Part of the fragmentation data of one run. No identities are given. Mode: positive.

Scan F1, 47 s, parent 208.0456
dominant: 186.0312
major: 180.9600
minor: 70.0659 / 181.0974 / 185.0297 / 191.0703 / 204.0417 / 168.0206 / 84.0451 / 163.0754 / 105.0038 / 109.0290 / 100.0249 / 162.9937 / 191.0372 / 158.0359
trace: 146.9461 / 190.9446 / 81.0341 / 86.9932 / 152.9652 / 190.9888 / 114.0915 / 181.1331 / 86.0969 / 84.9604 / 153.1387 / 170.9758 / 168.0500 / 157.0349 / 93.0699 / 198.9705 / 203.0400 / 191.1432 / 137.0115 / 149.0597

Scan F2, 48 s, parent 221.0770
dominant: 192.9865 / 202.9707
major: 136.9964 / 164.9914
minor: 155.0070 / 174.9756 / 129.0398 / 118.9860 / 131.0555 / 100.0248 / 154.0714 / 147.0503
trace: 146.9807 / 149.0660 / 218.9837 / 172.0819 / 198.0611 / 190.9887 / 134.9989 / 118.0352 / 82.0144 / 184.9594 / 115.0244 / 161.1328 / 100.9756 / 162.9942 / 216.0034

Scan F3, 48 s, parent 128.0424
dominant: 100.0247 / 82.0143 / 86.9932
major: 105.0036 / 110.0089
minor: 118.0351
trace: 110.0317 / 123.0139

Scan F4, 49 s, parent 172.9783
dominant: 105.0038 / 162.9939
major: 145.0348 / 134.9991 / 123.0142 / 86.9933
minor: 153.0096 / 131.0191 / 155.0193 / 163.0454 / 172.9778 / 168.0507 / 144.9834 / 119.0192 / 147.0504 / 110.9625 / 155.0367
trace: 101.0256 / 128.0197 / 133.0348 / 117.0400 / 127.0239 / 77.0091 / 109.9592 / 100.0247 / 132.0205 / 147.0141 / 165.0613 / 149.0294 / 109.0288 / 116.9888 / 117.0702 / 115.0248 / 154.9781 / 81.0342 / 113.0089

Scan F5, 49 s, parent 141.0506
dominant: 119.0192
major: 137.0296 / 101.0255
minor: 101.0088 / 119.0361 / 100.0248 / 100.8948
trace: 124.0871 / 114.0403 / 131.0191 / 118.0355 / 105.0037 / 81.0453 / 132.0506 / 124.0245 / 83.0149 / 123.9550 / 82.9288 / 129.0398 / 128.0191 / 95.0608 / 113.9639 / 86.9933 / 82.0144

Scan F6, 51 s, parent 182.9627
dominant: 134.9990 / 162.9938
major: 153.0095
minor: 116.9886 / 172.9782 / 144.9832 / 165.0071 / 137.0119
trace: 98.9782 / 105.0037 / 155.0204 / 86.9933 / 158.0150 / 173.0295

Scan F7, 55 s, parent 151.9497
dominant: 107.9602 / 129.0205
major: 101.0255 / 106.0044
minor: 119.0361 / 147.0310 / 100.0248 / 128.0194 / 87.9939 / 105.0037 / 83.0149 / 111.0099 / 84.9445
trace: 86.9933 / 118.0353 / 124.0149 / 100.9393 / 82.0144 / 146.0299 / 125.9706 / 123.0140 / 110.0090 / 151.9494

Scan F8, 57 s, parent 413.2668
dominant: 413.2673
major: 161.0184 / 90.9773 / 301.1412 / 122.9252
minor: 258.9656 / 161.8288 / 254.9209 / 92.9817 / 316.9544 / 189.0160 / 96.0382 / 408.9548
trace: 240.9509 / 73.0303

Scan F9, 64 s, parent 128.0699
dominant: 128.0693
major: 86.0548 / 85.0515 / 100.0248 / 86.0485 / 86.9933
minor: 82.0144 / 110.0321 / 105.0037 / 82.0374 / 110.0091 / 71.0498 / 118.0352
trace: 70.0658 / 81.0341 / 84.0812 / 111.0500 / 123.0141 / 82.0657 / 100.0763

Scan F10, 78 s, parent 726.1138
dominant: 210.0794
major: 481.0649
minor: 271.9928 / 290.0033
trace: 307.9695 / 123.0112 / 88.0762 / 517.0416 / 126.0915 / 325.9797 / 186.9402

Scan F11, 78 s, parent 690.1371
dominant: 481.0652 / 271.9929
major: 126.0915
minor: 290.0035 / 186.9403 / 208.0638
trace: 149.9892 / 274.0088 / 210.0796 / 479.0492 / 204.9507 / 122.9784 / 85.0528 / 259.9565 / 269.9774 / 98.0971 / 98.0604 / 124.0759

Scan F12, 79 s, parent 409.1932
dominant: 210.0796 / 181.1085 / 182.1123
major: 200.1022 / 139.0978
minor: 142.9504 / 199.1191 / 284.0100 / 200.1233 / 288.9904 / 140.1018 / 186.9405 / 211.0825 / 199.0942 / 204.9507 / 70.0659 / 144.9481 / 153.0883 / 250.0595
trace: 160.9420 / 212.0746 / 210.9590 / 154.0972 / 79.0220 / 265.9987 / 152.9533 / 85.0291 / 264.9538 / 123.0115 / 246.9796 / 284.9596 / 164.1013 / 163.0978 / 326.0188 / 98.0606 / 282.0092

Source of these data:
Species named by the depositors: Streptomyces
Mass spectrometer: Q Exactive
Genotype: wild type
Extract: methanol
Dataset: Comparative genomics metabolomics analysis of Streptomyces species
